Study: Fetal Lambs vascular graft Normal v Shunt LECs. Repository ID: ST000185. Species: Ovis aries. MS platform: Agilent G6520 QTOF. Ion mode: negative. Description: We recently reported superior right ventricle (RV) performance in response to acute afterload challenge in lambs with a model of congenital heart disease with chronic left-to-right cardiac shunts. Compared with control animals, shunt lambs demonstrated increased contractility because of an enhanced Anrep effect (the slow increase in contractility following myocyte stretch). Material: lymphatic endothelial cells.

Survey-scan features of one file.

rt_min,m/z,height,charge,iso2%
9.15,247.044,1.2e3,-,-
9.15,196.874,8.3e2,-,-
9.17,227.201,1.8e3,-,-
9.17,207.133,9.7e2,-,-
9.17,780.028,9.4e2,-,-
9.18,172.830,1.0e3,-,-
9.20,129.091,1.2e3,-,-
9.20,408.849,9.2e2,-,-
9.20,365.019,8.5e2,-,-
9.22,249.974,1.2e3,-,-
9.22,412.828,9.9e2,-,-
9.23,325.182,1.5e3,-,-
9.23,302.988,1.5e3,-,-
9.25,232.924,1.7e3,-,-
9.25,202.992,1.6e3,-,-
9.25,396.842,9.7e2,-,-
9.25,218.928,8.3e2,-,-
9.27,227.202,1.5e3,-,-
9.27,170.833,1.4e3,-,-
9.30,392.845,8.8e2,-,-
9.30,249.152,8.4e2,-,-
9.32,254.900,1.7e3,-,-
9.32,138.868,1.3e3,-,-
9.32,165.000,9.8e2,-,-
9.33,187.008,1.4e3,-,-
9.33,414.816,1.3e3,-,-
9.33,285.097,1.2e3,-,-
9.35,396.838,1.0e3,-,-
9.35,192.882,1.0e3,-,-
9.35,984.985,8.5e2,-,-
9.38,410.843,1.2e3,-,-
9.40,412.822,1.2e3,-,-
9.40,182.858,8.2e2,-,-
9.42,202.986,1.6e3,-,-
9.43,125.042,1.5e3,-,-
9.43,293.188,8.3e2,-,-
9.45,984.999,8.7e2,-,-
9.45,208.070,8.5e2,-,-
9.47,706.994,1.6e3,-,-
9.47,121.032,1.3e3,-,-
9.47,151.055,1.2e3,-,-
9.47,396.216,8.9e2,-,-
9.48,227.201,1.6e3,-,-
9.48,305.219,1.1e3,-,-
9.48,181.000,1.1e3,-,-
9.50,424.838,1.4e3,-,-
9.50,414.810,1.3e3,-,-
9.50,265.147,1.3e3,-,-
9.50,325.186,1.2e3,-,-
9.50,146.989,1.0e3,-,-
9.52,188.939,1.3e3,-,-
9.52,408.852,1.0e3,-,-
9.52,146.992,9.8e2,-,-
9.53,176.044,1.5e3,-,-
9.53,295.228,8.7e2,-,-
9.55,218.936,8.3e2,-,-
9.57,134.876,1.2e3,-,-
9.57,280.236,1.1e3,-,-
9.57,420.847,8.7e2,-,-
9.60,691.974,1.1e3,-,-
9.60,134.980,9.7e2,-,-
9.60,262.936,9.0e2,-,-
9.63,202.994,1.3e3,-,-
9.65,302.985,1.1e3,-,-
9.65,194.987,9.9e2,-,-
9.67,176.994,1.2e3,-,-
9.67,304.986,8.8e2,-,-
9.68,408.851,1.2e3,-,-
9.68,285.101,9.2e2,-,-
9.70,424.843,1.2e3,-,-
9.70,184.961,8.5e2,-,-
9.72,217.068,1.1e3,-,-
9.73,230.986,1.2e3,-,-
9.73,130.993,1.1e3,-,-
9.73,422.843,9.0e2,-,-
9.73,178.866,8.5e2,-,-
9.75,284.265,1.2e3,-,-
9.77,256.898,1.2e3,-,-
9.77,241.215,8.6e2,-,-
9.77,247.058,8.3e2,-,-
9.78,202.991,1.5e3,-,-
9.78,280.991,9.3e2,-,-
9.78,264.930,8.6e2,-,-
9.78,196.982,8.4e2,-,-
9.78,262.940,8.3e2,-,-
9.78,178.863,8.2e2,-,-
9.80,400.798,1.2e3,-,-
9.82,176.990,1.3e3,-,-
9.82,412.821,1.2e3,-,-
9.82,410.831,1.0e3,-,-
9.83,136.936,1.5e3,-,-
9.83,882.997,9.4e2,-,-
9.83,162.979,8.4e2,-,-
9.85,182.965,1.6e3,-,-
9.85,233.043,1.1e3,-,-
9.85,969.005,1.1e3,-,-
9.85,414.818,9.1e2,-,-
9.85,243.968,8.6e2,-,-
9.87,402.790,1.2e3,-,-
9.87,978.977,1.0e3,-,-
9.87,217.066,8.2e2,-,-
9.88,188.941,1.4e3,-,-
9.88,867.011,1.0e3,1,-
9.90,424.837,1.2e3,-,-
9.93,136.871,1.7e3,-,-
9.93,130.995,1.2e3,-,-
9.93,129.091,1.2e3,-,-
9.95,134.874,1.5e3,-,-
9.95,400.793,1.1e3,-,-
9.95,280.235,1.0e3,-,-
9.95,138.021,9.4e2,-,-
9.97,412.826,1.0e3,-,-
9.97,984.992,8.2e2,-,-
9.98,252.904,1.3e3,-,-
9.98,398.819,8.3e2,-,-
10.00,146.988,8.2e2,-,-
10.02,396.832,9.5e2,-,-
10.02,323.015,8.5e2,-,-
10.03,177.042,1.0e3,-,-
10.03,241.215,8.3e2,-,-
10.07,311.169,1.0e3,-,-
10.08,227.201,1.4e3,-,-
10.10,284.267,1.4e3,-,-
10.10,177.036,8.3e2,-,-
10.10,420.848,8.2e2,-,-
10.12,262.937,9.9e2,-,-
10.15,138.019,8.2e2,-,-
10.17,235.181,1.0e3,-,-
10.17,162.982,1.0e3,-,-
10.17,161.009,1.0e3,-,-
10.17,180.988,9.3e2,-,-
10.18,146.990,1.1e3,-,-
10.18,265.149,1.1e3,-,-
10.20,691.981,1.0e3,-,-
10.25,128.035,1.0e3,-,-
10.25,325.188,8.9e2,-,-
10.25,459.064,8.4e2,-,-
10.27,156.954,9.5e2,-,-
10.33,249.974,1.0e3,-,-
10.35,170.832,1.1e3,-,-
10.35,422.844,1.1e3,-,-
10.35,302.988,9.4e2,-,-
10.35,291.197,8.3e2,-,-
10.37,233.046,1.1e3,-,-
10.40,400.799,1.1e3,-,-
10.40,280.991,1.0e3,-,-
10.40,230.985,9.5e2,-,-
10.42,398.807,9.9e2,-,-
10.42,396.841,9.7e2,-,-
10.45,176.989,1.3e3,-,-
10.45,233.043,1.2e3,-,-
10.45,232.924,1.2e3,-,-
10.47,172.828,9.6e2,-,-
10.47,305.220,8.8e2,-,-
10.47,165.001,8.5e2,-,-
10.48,424.834,1.2e3,-,-
10.50,187.007,1.1e3,-,-
10.50,262.932,9.6e2,-,-
10.52,280.986,8.9e2,-,-
10.53,1040.038,1.7e3,-,-
10.55,241.218,8.2e2,-,-
10.57,414.809,1.0e3,-,-
10.57,156.950,9.7e2,-,-
10.57,180.985,9.3e2,-,-
10.58,396.832,1.1e3,-,-
10.58,398.816,9.6e2,-,-
10.58,402.790,9.5e2,-,-
10.62,202.986,1.4e3,-,-
10.62,282.251,1.4e3,-,-
10.62,182.966,8.7e2,-,-
10.63,424.838,9.4e2,-,-
10.65,402.791,1.0e3,-,-
10.65,780.030,9.6e2,-,-
10.67,249.975,9.3e2,-,-
10.68,396.836,1.1e3,-,-
10.68,311.166,9.2e2,-,-
10.72,265.147,8.9e2,-,-
10.73,262.932,1.1e3,-,-
10.75,204.911,8.8e2,-,-
10.77,881.024,1.4e3,-,-
10.77,233.045,1.3e3,-,-
10.78,263.035,1.7e3,-,-
10.80,396.219,8.7e2,-,-
10.82,254.899,1.5e3,-,-
10.82,252.901,1.4e3,-,-
10.83,163.022,1.7e3,-,-
10.83,408.836,1.0e3,-,-
10.83,164.994,8.4e2,-,-
10.85,410.831,1.2e3,-,-
10.85,182.966,1.0e3,-,-
10.85,212.957,8.8e2,-,-
10.90,244.968,1.7e3,-,-
10.90,202.992,1.5e3,-,-
10.93,956.974,1.3e3,-,-
10.93,422.838,1.1e3,-,-
10.93,184.956,9.8e2,-,-
10.95,334.896,1.5e3,-,-
10.95,867.017,9.8e2,-,-
10.97,412.820,1.2e3,-,-
10.98,252.903,1.3e3,-,-
10.98,212.955,8.4e2,-,-
11.00,180.861,1.3e3,-,-
11.00,282.249,1.3e3,-,-
11.00,256.908,1.2e3,-,-
11.00,241.216,8.7e2,-,-
11.02,202.988,1.3e3,-,-
11.02,420.849,8.4e2,-,-
11.03,400.791,1.3e3,-,-
11.03,262.926,8.6e2,-,-
11.05,149.003,9.4e2,-,-
11.07,278.932,1.4e3,-,-
11.10,182.963,8.8e2,-,-
11.12,410.826,1.4e3,-,-
11.12,199.172,9.9e2,-,-
11.15,282.253,1.3e3,-,-
11.15,227.201,1.2e3,-,-
11.15,392.847,8.5e2,-,-
11.17,194.941,1.2e3,-,-
11.18,156.953,1.6e3,-,-
11.20,116.072,1.3e3,-,-
11.20,434.858,9.6e2,-,-
11.22,252.906,1.3e3,-,-
11.22,422.844,1.0e3,-,-
11.22,414.814,9.8e2,-,-
11.23,134.979,1.4e3,-,-
11.23,270.945,8.7e2,-,-
11.25,233.045,1.2e3,-,-
11.25,408.830,1.0e3,-,-
11.25,402.796,9.3e2,-,-
11.25,222.928,9.0e2,-,-
11.27,202.993,1.6e3,-,-
11.27,350.864,1.0e3,-,-
11.28,179.010,1.8e3,-,-
11.28,394.845,1.5e3,-,-
11.28,164.985,1.1e3,-,-
11.28,189.943,8.3e2,-,-
11.30,352.861,1.3e3,-,-
11.30,412.826,1.1e3,-,-
11.33,310.876,8.6e2,-,-
11.35,263.034,1.6e3,-,-
11.35,194.938,1.2e3,-,-
11.37,246.902,9.0e2,-,-
11.38,246.978,1.1e3,-,-
11.38,506.832,9.2e2,-,-
11.40,440.859,1.6e3,-,-
11.40,249.977,1.2e3,-,-
11.40,422.841,9.0e2,-,-
11.40,138.019,8.4e2,-,-
11.40,247.060,8.2e2,-,-
11.40,420.846,8.2e2,-,-
11.42,396.838,1.3e3,-,-
11.42,434.860,1.0e3,-,-
11.42,187.009,8.5e2,-,-
11.43,138.943,1.6e3,-,-
11.43,181.000,1.3e3,-,-
11.43,325.183,8.2e2,-,-
11.45,204.970,1.3e3,-,-
11.45,282.250,1.2e3,-,-
11.45,94.981,8.9e2,-,-
11.47,198.966,1.4e3,-,-
11.47,434.854,9.2e2,-,-
11.47,264.928,8.5e2,-,-
11.47,130.995,8.2e2,-,-
11.47,424.845,8.2e2,-,-
11.48,254.900,1.7e3,-,-
11.48,190.952,1.3e3,-,-
11.48,402.790,1.1e3,-,-
11.48,230.986,8.8e2,-,-
11.50,164.981,1.3e3,-,-
11.52,412.819,1.3e3,-,-
11.52,252.901,1.2e3,-,-
11.52,165.037,8.2e2,-,-
11.53,408.834,1.1e3,-,-
11.53,350.868,1.0e3,-,-
11.53,182.859,8.6e2,-,-
11.55,766.011,1.0e3,-,-
11.57,156.955,1.5e3,-,-
11.57,398.804,1.4e3,-,-
11.58,400.791,1.4e3,-,-
11.58,414.812,1.1e3,-,-
11.58,194.986,8.4e2,-,-
11.58,404.788,8.2e2,-,-
11.62,256.918,1.4e3,-,-
11.62,270.942,1.2e3,-,-
11.63,202.993,1.3e3,-,-
11.63,352.863,8.8e2,-,-
11.67,198.963,1.5e3,-,-
11.67,232.965,9.6e2,-,-
11.68,98.952,1.5e3,-,-
11.68,396.831,9.0e2,-,-
11.70,262.929,1.2e3,-,-
11.70,420.845,8.7e2,-,-
11.72,422.837,8.5e2,-,-
11.73,282.253,1.2e3,-,-
11.73,392.850,1.0e3,-,-
11.73,416.844,8.1e2,-,-
11.75,178.864,1.0e3,-,-
11.75,241.216,8.2e2,-,-
11.77,969.006,1.2e3,-,-
11.77,780.026,9.7e2,1,-
11.77,691.976,9.2e2,-,-
11.77,176.046,9.2e2,-,-
11.78,284.266,1.1e3,-,-
11.80,135.971,1.1e3,-,-
11.80,310.877,8.7e2,-,-
11.82,440.855,1.1e3,-,-
11.83,410.824,1.6e3,-,-
11.83,182.963,9.4e2,-,-
11.85,164.981,1.7e3,-,-
11.85,398.813,9.9e2,-,-
11.87,172.830,9.8e2,-,-
11.87,350.865,8.7e2,-,-
11.88,408.830,1.4e3,-,-
11.88,198.966,1.1e3,-,-
11.90,264.927,1.1e3,-,-
11.92,908.053,1.1e3,1,-
11.93,180.996,1.2e3,-,-
11.93,402.792,1.1e3,-,-
11.93,440.860,8.9e2,-,-
11.95,256.910,1.1e3,-,-
11.95,198.963,9.7e2,-,-
11.98,408.827,1.3e3,-,-
12.02,396.836,1.3e3,-,-
12.02,264.925,1.1e3,-,-
12.02,168.835,8.3e2,-,-
12.07,202.992,1.1e3,-,-
12.08,199.169,1.1e3,-,-
12.10,182.859,8.7e2,-,-
12.12,204.913,1.6e3,-,-
12.12,398.808,1.0e3,-,-
12.13,422.844,8.8e2,-,-
12.15,235.178,8.5e2,-,-
12.17,412.824,1.1e3,-,-
12.17,691.976,1.0e3,-,-
12.18,195.050,9.1e2,-,-
12.18,182.966,8.4e2,-,-
12.20,400.795,1.6e3,-,-
12.20,194.939,1.0e3,-,-
12.20,187.012,9.8e2,-,-
12.22,408.827,1.1e3,-,-
12.22,134.980,1.0e3,-,-
12.22,164.985,9.9e2,-,-
12.25,156.951,1.1e3,-,-
12.30,396.832,1.0e3,-,-
12.32,143.107,1.7e3,-,-
12.32,182.964,1.0e3,-,-
12.33,180.994,1.0e3,-,-
12.35,202.989,1.2e3,-,-
12.35,233.043,1.1e3,-,-
12.37,178.865,9.7e2,-,-
12.38,134.875,1.5e3,-,-
12.38,400.792,1.4e3,-,-
12.40,187.008,8.8e2,-,-
12.42,256.236,1.2e3,-,-
12.42,199.169,1.0e3,-,-
12.43,244.966,1.7e3,-,-
12.45,282.250,1.1e3,-,-
12.45,232.927,9.6e2,-,-
12.45,172.828,9.1e2,-,-
12.52,882.997,9.0e2,-,-
12.53,138.941,1.2e3,-,-
12.55,398.805,1.5e3,-,-
12.57,400.792,1.5e3,-,-
12.57,262.929,1.1e3,-,-
12.57,227.198,1.0e3,-,-
12.58,402.793,1.2e3,-,-
12.60,412.821,1.4e3,-,-
12.63,254.900,1.6e3,-,-
12.63,127.000,1.1e3,-,-
12.63,256.902,9.9e2,-,-
12.65,410.825,1.6e3,-,-
12.65,232.923,1.1e3,-,-
12.65,422.841,9.2e2,-,-
12.67,162.977,1.4e3,-,-
12.68,256.235,1.2e3,-,-
12.70,233.047,1.0e3,-,-
12.72,969.006,9.2e2,-,-
12.75,264.928,9.8e2,-,-
12.77,138.869,1.4e3,-,-
12.77,398.801,1.3e3,-,-
12.77,424.837,9.1e2,-,-
12.80,134.977,1.1e3,-,-
12.80,201.113,8.1e2,-,-
12.87,262.932,9.6e2,-,-
12.88,176.045,1.1e3,-,-
12.92,433.295,1.0e3,-,-
12.97,244.966,1.7e3,-,-
12.97,282.251,1.4e3,-,-
12.98,412.822,1.2e3,-,-
13.02,176.989,1.3e3,-,-
13.02,262.930,9.7e2,-,-
13.02,204.910,9.5e2,-,-
13.03,402.790,1.2e3,-,-
13.03,766.019,8.2e2,-,-
13.05,262.933,9.1e2,-,-
13.08,194.985,8.8e2,-,-
13.10,410.830,1.3e3,-,-
13.10,202.986,1.0e3,-,-
13.10,149.003,8.8e2,-,-
13.10,162.983,8.2e2,-,-
